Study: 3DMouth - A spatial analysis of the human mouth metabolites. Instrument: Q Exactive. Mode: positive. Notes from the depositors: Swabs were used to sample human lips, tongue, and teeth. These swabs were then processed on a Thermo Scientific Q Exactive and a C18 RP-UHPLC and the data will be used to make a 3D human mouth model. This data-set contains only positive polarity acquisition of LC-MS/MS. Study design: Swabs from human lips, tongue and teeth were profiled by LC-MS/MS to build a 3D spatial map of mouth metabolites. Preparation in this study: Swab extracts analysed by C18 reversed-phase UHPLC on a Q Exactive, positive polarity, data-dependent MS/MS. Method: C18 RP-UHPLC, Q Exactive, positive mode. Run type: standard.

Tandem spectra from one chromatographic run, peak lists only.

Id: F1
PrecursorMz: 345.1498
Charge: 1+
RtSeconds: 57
masses: [111.0454, 155.0699, 156.0755, 173.0828, 217.1069, 345.1518]
heights: [21, 77, 12, 3, 22, 100]

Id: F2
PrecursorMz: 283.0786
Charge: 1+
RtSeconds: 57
masses: [84.9610, 89.0602, 133.0858, 155.0720, 232.2105, 236.0647, 239.0918, 239.1509, 268.9823]
heights: [11, 100, 58, 37, 8, 8, 11, 14, 34]

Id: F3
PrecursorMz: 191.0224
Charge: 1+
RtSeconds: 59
masses: [84.9611, 87.0452, 100.9925, 105.9633, 107.9614, 116.9663, 119.0016, 129.0926, 133.0664, 135.9469, 137.0120, 139.9837, 145.0188, 163.0275, 164.0329, 167.9767, 168.9801, 173.0830, 181.0381, 191.0252]
heights: [4, 4, 11, 12, 5, 19, 37, 10, 8, 4, 22, 23, 6, 100, 5, 35, 5, 4, 27, 13]

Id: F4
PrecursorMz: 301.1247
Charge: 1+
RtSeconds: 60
masses: [120.8660, 155.0722, 194.9431, 204.2479, 212.9533, 221.0620, 223.0569, 301.1252]
heights: [3, 15, 19, 3, 8, 17, 9, 100]

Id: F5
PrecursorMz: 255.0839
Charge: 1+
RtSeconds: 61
masses: [84.9609, 87.0449, 87.9545, 89.0610, 110.8451, 113.9647, 133.0872, 140.0680, 187.0983, 200.9192, 204.9350, 213.9222, 232.9316, 233.0130, 239.1519, 250.9441, 251.9265, 255.0833]
heights: [6, 4, 2, 16, 3, 3, 14, 44, 3, 3, 3, 26, 10, 5, 10, 4, 3, 100]

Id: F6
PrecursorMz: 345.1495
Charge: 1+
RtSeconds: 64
masses: [111.0454, 129.0549, 140.0702, 155.0700, 156.0753, 217.1067, 345.1517]
heights: [14, 3, 3, 62, 9, 21, 100]

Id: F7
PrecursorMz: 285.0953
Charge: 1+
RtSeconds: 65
masses: [155.0711, 218.7482, 239.0942, 263.9094, 268.9816, 285.0939]
heights: [5, 4, 5, 17, 5, 100]

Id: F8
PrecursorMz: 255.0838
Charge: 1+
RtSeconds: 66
masses: [84.9607, 85.9110, 87.0450, 89.0611, 95.0868, 103.0761, 113.9652, 133.0874, 140.0698, 176.9401, 213.9221, 232.9305, 233.0132, 239.1516, 250.9415, 255.0836]
heights: [7, 2, 3, 16, 4, 2, 3, 9, 45, 3, 24, 5, 4, 6, 4, 100]

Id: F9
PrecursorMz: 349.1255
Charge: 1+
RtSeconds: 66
masses: [114.0923, 155.0720, 173.0697, 203.9902, 239.0923, 259.2510, 285.0931, 349.1253]
heights: [2, 6, 2, 1, 11, 1, 2, 100]

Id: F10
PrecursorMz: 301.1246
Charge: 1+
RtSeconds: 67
masses: [126.0361, 155.0711, 191.0240, 194.9424, 212.9536, 301.1252]
heights: [3, 9, 3, 12, 7, 100]

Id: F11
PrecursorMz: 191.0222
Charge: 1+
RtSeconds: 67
masses: [87.0452, 100.9914, 105.9632, 107.9612, 111.0453, 116.9661, 119.0017, 129.0926, 133.0648, 137.0120, 139.9819, 145.0186, 155.0719, 163.0275, 167.9641, 167.9767, 173.0829, 181.0380, 191.0222]
heights: [4, 11, 11, 5, 5, 18, 40, 9, 13, 27, 29, 6, 4, 100, 5, 38, 7, 30, 12]

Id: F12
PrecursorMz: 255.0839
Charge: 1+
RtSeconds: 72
masses: [84.9606, 87.0450, 89.0602, 113.9651, 133.0872, 140.0679, 169.9337, 176.9391, 201.9252, 203.9396, 209.1396, 213.9227, 214.9244, 228.9157, 231.9364, 232.9314, 233.0126, 236.9418, 237.9124, 239.1487, 250.9411, 255.0835]
heights: [7, 2, 20, 2, 14, 46, 3, 2, 2, 3, 3, 20, 2, 4, 3, 9, 3, 3, 2, 18, 4, 100]

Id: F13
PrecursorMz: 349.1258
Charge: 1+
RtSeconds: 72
masses: [114.0926, 126.8293, 155.0722, 173.0696, 173.0829, 239.0894, 257.9418, 349.1256]
heights: [5, 1, 2, 2, 2, 15, 2, 100]

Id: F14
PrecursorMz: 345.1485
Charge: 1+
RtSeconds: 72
masses: [111.0442, 140.0696, 155.0702, 156.0754, 173.0822, 217.1102, 345.1513]
heights: [17, 3, 71, 11, 4, 13, 100]

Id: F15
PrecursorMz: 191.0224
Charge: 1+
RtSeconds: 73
masses: [84.9610, 87.0453, 100.9923, 101.0609, 105.9644, 107.9604, 111.0456, 116.9662, 119.0016, 129.0928, 133.0646, 137.0120, 139.9819, 145.0190, 163.0275, 164.0329, 167.9792, 168.9803, 173.0812, 181.0408, 191.0253]
heights: [4, 7, 10, 5, 11, 7, 4, 19, 38, 10, 14, 20, 31, 5, 100, 6, 38, 5, 8, 28, 13]

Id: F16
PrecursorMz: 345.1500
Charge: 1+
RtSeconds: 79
masses: [111.0456, 155.0701, 156.0759, 173.0828, 217.1069, 218.1134, 345.1514]
heights: [15, 75, 13, 4, 20, 3, 100]

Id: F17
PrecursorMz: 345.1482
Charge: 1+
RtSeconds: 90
masses: [111.0456, 155.0722, 156.0756, 173.0824, 196.1790, 217.1070, 218.1124, 345.1516]
heights: [10, 60, 10, 4, 2, 20, 3, 100]

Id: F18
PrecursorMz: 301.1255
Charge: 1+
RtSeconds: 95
masses: [87.0448, 89.0608, 123.0935, 133.0869, 155.0717, 194.9431, 207.1171, 212.9537, 281.1002, 301.1254]
heights: [4, 12, 5, 7, 14, 24, 4, 23, 4, 100]

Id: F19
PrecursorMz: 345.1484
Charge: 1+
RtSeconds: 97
masses: [89.0606, 111.0444, 151.0878, 155.0702, 156.0637, 156.0758, 173.0817, 188.0444, 217.1070, 218.1125, 345.1517]
heights: [3, 17, 2, 60, 3, 13, 3, 2, 27, 3, 100]

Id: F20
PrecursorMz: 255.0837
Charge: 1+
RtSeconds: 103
masses: [84.9610, 89.0608, 102.9719, 113.9646, 129.1322, 133.0869, 140.0680, 141.9602, 149.0722, 158.9296, 159.9706, 176.9399, 194.9512, 204.9353, 207.9493, 213.9226, 229.0416, 232.9317, 250.9414, 255.0836]
heights: [11, 4, 3, 5, 3, 4, 52, 3, 3, 4, 3, 6, 3, 4, 3, 19, 3, 14, 6, 100]

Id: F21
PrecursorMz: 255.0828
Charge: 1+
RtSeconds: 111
masses: [81.0709, 84.9607, 89.0608, 103.0763, 113.9645, 133.0864, 140.0679, 158.9292, 176.9400, 200.9204, 203.9400, 204.9353, 213.9055, 213.9251, 214.9196, 218.9323, 222.9457, 232.9314, 239.1531, 250.9421, 255.0837]
heights: [3, 6, 3, 3, 4, 3, 59, 3, 7, 4, 3, 11, 4, 19, 3, 4, 3, 17, 3, 13, 100]

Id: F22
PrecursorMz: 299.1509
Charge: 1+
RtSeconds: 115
masses: [106.0665, 108.0696, 123.0918, 124.0967, 149.0725, 151.0885, 152.0916, 155.0700, 299.1532]
heights: [7, 5, 100, 9, 6, 39, 5, 11, 5]

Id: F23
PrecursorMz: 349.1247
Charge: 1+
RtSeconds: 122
masses: [86.0616, 90.9778, 114.0925, 155.0722, 173.0686, 174.0742, 220.1235, 239.0930, 243.8657, 349.1263]
heights: [1, 1, 1, 1, 11, 1, 1, 3, 1, 100]

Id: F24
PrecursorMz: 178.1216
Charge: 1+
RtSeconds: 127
masses: [88.0228, 91.0556, 119.0493, 120.0527, 121.0663, 137.0979, 155.9747, 161.0727, 172.9546, 174.9874, 178.1224]
heights: [2, 16, 47, 5, 3, 2, 4, 2, 3, 3, 100]

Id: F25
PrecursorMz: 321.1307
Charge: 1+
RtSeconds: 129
masses: [87.0452, 111.0443, 129.0556, 155.0722, 173.0809, 199.0995, 217.1069, 261.1365, 321.1318]
heights: [4, 12, 2, 23, 27, 4, 54, 4, 100]

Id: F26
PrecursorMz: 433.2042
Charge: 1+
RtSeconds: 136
masses: [89.0601, 111.0456, 155.0701, 156.0758, 173.0808, 200.2370, 217.1075, 389.1885, 433.2062]
heights: [6, 9, 58, 7, 12, 100, 11, 4, 21]

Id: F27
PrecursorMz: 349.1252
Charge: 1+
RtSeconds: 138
masses: [155.0714, 173.0684, 174.0734, 199.0496, 239.0927, 345.0058, 349.1264]
heights: [1, 15, 1, 1, 2, 2, 100]

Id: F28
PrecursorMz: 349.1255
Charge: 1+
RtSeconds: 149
masses: [114.0922, 155.0714, 173.0683, 174.0735, 199.0504, 239.0923, 349.1265]
heights: [1, 1, 13, 1, 2, 2, 100]

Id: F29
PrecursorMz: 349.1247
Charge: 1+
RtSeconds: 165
masses: [86.0612, 87.0452, 89.0611, 173.0683, 174.0739, 199.0503, 349.1266]
heights: [1, 1, 1, 13, 1, 1, 100]

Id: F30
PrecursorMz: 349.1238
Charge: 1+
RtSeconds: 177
masses: [86.0612, 173.0683, 174.0719, 199.0483, 349.1267]
heights: [1, 15, 2, 2, 100]

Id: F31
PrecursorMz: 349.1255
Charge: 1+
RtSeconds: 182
masses: [86.0613, 173.0684, 174.0718, 199.0502, 349.1266]
heights: [1, 15, 1, 1, 100]

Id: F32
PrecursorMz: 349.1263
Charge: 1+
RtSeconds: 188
masses: [86.0613, 173.0684, 174.0718, 199.0507, 349.1267]
heights: [1, 15, 2, 1, 100]

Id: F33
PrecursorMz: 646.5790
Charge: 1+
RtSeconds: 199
masses: [75.9167, 84.0819, 86.0610, 86.0976, 87.0451, 92.0356, 96.0454, 102.0559, 120.0821, 123.0932, 149.0727, 199.1111, 200.2367, 201.2421, 210.0230, 264.7589, 336.0983, 456.1784, 525.6295]
heights: [5, 9, 14, 11, 7, 6, 6, 7, 8, 11, 8, 6, 100, 10, 6, 7, 8, 7, 8]

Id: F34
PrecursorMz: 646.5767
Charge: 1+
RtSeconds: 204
masses: [84.0457, 84.0817, 86.0612, 86.0977, 87.0453, 89.0601, 120.0818, 123.0933, 129.1032, 133.0875, 136.0767, 177.1134, 189.1259, 200.2401, 201.2424, 214.2637, 245.0909, 283.1778, 328.1331, 333.0681, 334.0709, 336.0952]
heights: [6, 11, 12, 22, 24, 65, 9, 5, 15, 36, 8, 8, 6, 100, 9, 6, 6, 6, 6, 26, 6, 57]

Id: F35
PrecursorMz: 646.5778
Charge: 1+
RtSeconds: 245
masses: [84.0454, 84.0818, 86.0977, 87.0452, 89.0611, 110.0726, 129.1035, 133.0783, 133.0877, 136.0763, 154.0522, 200.2374, 222.8084, 321.1356, 347.1164, 348.1171, 470.2076, 496.1880, 619.5231]
heights: [17, 20, 50, 26, 82, 11, 46, 13, 60, 13, 12, 100, 12, 24, 22, 15, 45, 51, 16]

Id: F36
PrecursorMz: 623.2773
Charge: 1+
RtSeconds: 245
masses: [106.0654, 123.0918, 124.0953, 149.0709, 150.0747, 151.0865, 177.0659, 297.1341, 299.1498, 300.1526, 323.1125, 325.1352, 473.1918]
heights: [5, 100, 8, 49, 4, 36, 4, 8, 28, 6, 7, 6, 4]

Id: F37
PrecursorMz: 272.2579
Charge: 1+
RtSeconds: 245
masses: [79.0548, 81.0704, 83.0860, 85.0653, 87.0445, 93.0702, 95.0859, 97.0652, 97.1016, 99.0808, 107.0858, 109.1014, 113.0962, 121.1013, 123.1169, 135.1168, 137.1324, 149.1325, 186.2216, 226.2525, 255.2316, 256.2673]
heights: [16, 84, 51, 31, 31, 26, 100, 17, 25, 37, 27, 64, 17, 43, 37, 39, 17, 20, 38, 23, 41, 19]

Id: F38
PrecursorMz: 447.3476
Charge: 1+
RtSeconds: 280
masses: [77.0615, 81.0709, 83.0865, 86.9913, 95.0867, 97.1022, 106.0661, 107.0508, 107.0867, 109.1022, 110.0614, 111.0813, 121.1024, 123.0820, 123.0926, 125.0976, 135.0814, 138.0550, 149.0724, 163.0768, 169.0429, 275.2069]
heights: [4, 12, 5, 5, 8, 4, 5, 4, 6, 10, 8, 5, 8, 8, 10, 10, 6, 100, 5, 5, 52, 5]

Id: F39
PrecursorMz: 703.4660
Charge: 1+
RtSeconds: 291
masses: [243.0901, 257.1054, 261.1007, 275.1163, 371.2099, 372.2132, 389.2205, 390.2238, 703.4659]
heights: [8, 6, 5, 4, 65, 15, 100, 22, 20]

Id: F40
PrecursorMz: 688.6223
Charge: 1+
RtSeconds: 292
masses: [242.2879, 256.3038, 355.2450, 356.2487, 357.2554, 373.2482, 374.2523]
heights: [4, 4, 100, 59, 10, 4, 5]

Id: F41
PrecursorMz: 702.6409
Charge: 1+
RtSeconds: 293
masses: [243.0897, 256.2995, 371.2104, 372.2139, 389.2206, 390.2242]
heights: [6, 7, 60, 7, 100, 15]

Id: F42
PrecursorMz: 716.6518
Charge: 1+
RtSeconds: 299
masses: [186.2234, 256.3038, 270.3150, 271.3191]
heights: [4, 10, 100, 43]

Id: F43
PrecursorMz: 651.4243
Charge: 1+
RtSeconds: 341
masses: [270.3156, 337.2343, 338.2383, 339.1585, 359.2168, 371.2099, 651.4283]
heights: [1, 16, 3, 1, 1, 1, 100]

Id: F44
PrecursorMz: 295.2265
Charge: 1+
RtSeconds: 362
masses: [81.0704, 83.0860, 93.0703, 95.0859, 97.0651, 97.1015, 107.0858, 109.1014, 119.0856, 121.1013, 123.1169, 133.1011, 135.1168, 149.1323, 163.1480, 219.2105, 237.2210, 249.2209, 277.2159, 278.2193, 279.2316, 295.2251]
heights: [82, 52, 39, 100, 30, 40, 37, 68, 22, 51, 35, 23, 49, 38, 24, 39, 35, 40, 89, 23, 41, 62]

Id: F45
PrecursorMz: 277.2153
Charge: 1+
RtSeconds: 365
masses: [81.0704, 83.0860, 93.0703, 95.0859, 107.0858, 109.1014, 119.0856, 121.1013, 123.1169, 133.1012, 135.1166, 137.1324, 147.1167, 149.0232, 149.1324, 223.0750, 231.2104, 235.1691, 255.1263, 259.2052, 261.2209, 273.1370]
heights: [100, 24, 30, 90, 29, 73, 24, 43, 32, 30, 37, 37, 23, 38, 25, 27, 23, 24, 28, 26, 22, 23]

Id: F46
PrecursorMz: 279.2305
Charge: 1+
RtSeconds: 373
masses: [81.0704, 83.0860, 93.0702, 95.0859, 97.0651, 97.1015, 105.0701, 107.0857, 109.1014, 119.0856, 121.1012, 123.1169, 133.1011, 135.1167, 137.1323, 147.1167, 149.0231, 149.1323, 161.1323, 245.2263, 263.2407, 279.2294]
heights: [81, 36, 27, 100, 26, 32, 17, 29, 66, 19, 35, 35, 21, 30, 18, 21, 24, 20, 18, 22, 26, 95]

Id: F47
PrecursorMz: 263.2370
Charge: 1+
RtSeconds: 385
masses: [81.0704, 83.0861, 93.0703, 95.0859, 97.1016, 105.0701, 107.0858, 109.1014, 119.0856, 121.1012, 123.1168, 133.1011, 135.1168, 137.1324, 147.1167, 149.1323, 161.1323, 163.1479, 175.1481, 241.1108, 245.2261, 263.2408]
heights: [84, 22, 30, 100, 17, 19, 35, 74, 25, 45, 40, 36, 36, 19, 28, 26, 25, 21, 18, 18, 64, 97]

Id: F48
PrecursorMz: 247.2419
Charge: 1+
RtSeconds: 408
masses: [79.0548, 81.0704, 83.0860, 93.0703, 95.0859, 97.1015, 107.0858, 109.1014, 121.1013, 122.1048, 123.1169, 124.0870, 135.1168, 136.1201, 137.1324, 149.1324, 151.1481, 163.1480, 165.1638, 177.1636, 191.1793, 247.2456]
heights: [14, 37, 11, 32, 45, 8, 34, 31, 53, 7, 14, 6, 53, 7, 9, 38, 8, 26, 7, 20, 12, 100]

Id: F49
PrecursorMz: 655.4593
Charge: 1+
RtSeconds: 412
masses: [189.0055, 299.1146, 335.1663, 336.1764, 337.1820, 338.1851, 339.1844, 353.1765, 354.1944, 355.1927, 356.1958, 373.1948, 655.4680]
heights: [7, 4, 25, 16, 100, 25, 5, 5, 6, 66, 18, 9, 5]

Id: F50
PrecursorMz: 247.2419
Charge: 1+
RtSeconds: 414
masses: [79.0547, 81.0704, 83.0860, 93.0703, 95.0859, 97.1015, 107.0857, 109.1014, 121.1012, 122.1045, 123.1169, 135.1167, 137.1323, 149.1323, 150.1355, 151.1480, 163.1478, 165.1637, 177.1635, 191.1791, 229.1948, 247.2455]
heights: [12, 33, 10, 29, 41, 7, 29, 29, 50, 6, 15, 49, 9, 37, 6, 7, 23, 6, 17, 12, 7, 100]

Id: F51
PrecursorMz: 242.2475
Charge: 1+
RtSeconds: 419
masses: [81.0703, 83.0860, 85.0653, 85.1016, 88.0761, 95.0859, 97.1015, 102.0916, 102.1280, 109.1014, 111.1170, 116.1071, 123.1168, 130.1226, 158.1901, 186.2213, 187.2249, 198.2214, 225.1634, 242.2512]
heights: [2, 2, 1, 2, 2, 3, 2, 5, 1, 2, 1, 3, 1, 1, 4, 5, 1, 1, 1, 100]

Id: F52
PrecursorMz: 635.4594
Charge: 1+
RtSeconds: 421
masses: [337.2040, 355.2151, 356.2184, 373.2257, 374.2296, 635.4599]
heights: [22, 100, 17, 33, 5, 16]

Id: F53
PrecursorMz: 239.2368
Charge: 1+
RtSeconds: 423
masses: [81.0704, 83.0860, 85.0653, 85.1016, 91.0580, 93.0702, 95.0859, 96.0902, 97.1015, 105.0337, 107.0857, 109.1014, 111.1170, 121.1013, 123.1169, 133.1042, 135.1167, 137.1323, 149.1324, 205.1950, 215.1857, 239.2404]
heights: [69, 73, 18, 20, 29, 10, 100, 9, 59, 17, 11, 66, 22, 12, 33, 45, 12, 16, 10, 11, 10, 75]

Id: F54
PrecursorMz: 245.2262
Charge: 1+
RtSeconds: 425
masses: [81.0704, 83.0860, 91.0546, 93.0703, 95.0859, 105.0701, 107.0858, 109.1014, 119.0856, 121.1013, 123.1169, 124.0869, 133.1012, 135.1167, 147.1167, 149.1324, 161.1323, 163.1479, 175.1506, 189.1637, 229.1948, 245.2302]
heights: [26, 15, 21, 23, 37, 23, 22, 19, 35, 33, 13, 17, 46, 28, 30, 21, 28, 20, 19, 17, 30, 100]

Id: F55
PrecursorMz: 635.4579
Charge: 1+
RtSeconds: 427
masses: [337.2041, 338.2075, 355.2149, 356.2183, 373.2255, 635.4590]
heights: [49, 9, 100, 22, 14, 28]

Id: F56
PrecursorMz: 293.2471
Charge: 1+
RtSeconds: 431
masses: [81.0704, 83.0860, 93.0702, 95.0859, 97.1015, 107.0858, 109.1014, 111.0806, 111.1170, 119.0857, 121.1012, 123.1168, 133.1010, 135.1167, 137.1323, 147.1167, 149.1323, 161.1322, 189.1635, 257.2262, 275.2366, 277.2566]
heights: [81, 33, 18, 100, 30, 23, 83, 13, 14, 13, 30, 39, 13, 25, 21, 12, 17, 11, 13, 14, 19, 13]

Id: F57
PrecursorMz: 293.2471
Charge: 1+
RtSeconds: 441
masses: [81.0704, 83.0860, 93.0702, 95.0859, 97.1015, 107.0858, 109.1014, 111.1170, 121.1012, 123.1169, 133.1010, 135.1167, 137.1324, 147.1167, 149.1323, 161.1323, 177.1634, 189.1636, 217.1947, 257.2259, 275.2360, 293.2462]
heights: [83, 56, 27, 100, 51, 30, 80, 24, 39, 42, 25, 34, 23, 19, 27, 20, 16, 18, 28, 32, 24, 64]

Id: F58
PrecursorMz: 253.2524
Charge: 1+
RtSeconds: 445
masses: [81.0704, 83.0496, 83.0860, 85.0652, 85.1016, 93.0702, 95.0859, 97.1015, 99.0807, 107.0858, 109.1014, 111.1170, 121.1012, 123.1169, 125.0962, 135.1166, 137.1323, 149.1324, 151.1480, 219.2103, 237.2211, 253.2561]
heights: [73, 12, 71, 18, 28, 13, 100, 68, 11, 13, 66, 29, 16, 36, 10, 17, 18, 12, 11, 14, 18, 75]

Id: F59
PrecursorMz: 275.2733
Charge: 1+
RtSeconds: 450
masses: [81.0704, 83.0860, 93.0703, 95.0859, 97.1015, 107.0858, 109.1014, 119.0858, 121.1013, 123.1169, 133.1012, 135.1167, 137.1324, 147.1167, 149.1325, 151.1482, 161.1326, 163.1479, 177.1636, 191.1793, 257.2261, 259.2416]
heights: [78, 29, 39, 100, 23, 43, 82, 13, 70, 51, 17, 62, 29, 16, 47, 19, 15, 31, 28, 20, 44, 16]

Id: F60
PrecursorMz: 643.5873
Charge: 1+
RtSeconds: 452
masses: [117.0370, 153.0031, 155.0187, 171.0137, 172.0162, 200.2365, 391.3051, 392.3067, 407.2997, 643.5846]
heights: [4, 11, 21, 100, 11, 4, 18, 6, 5, 15]
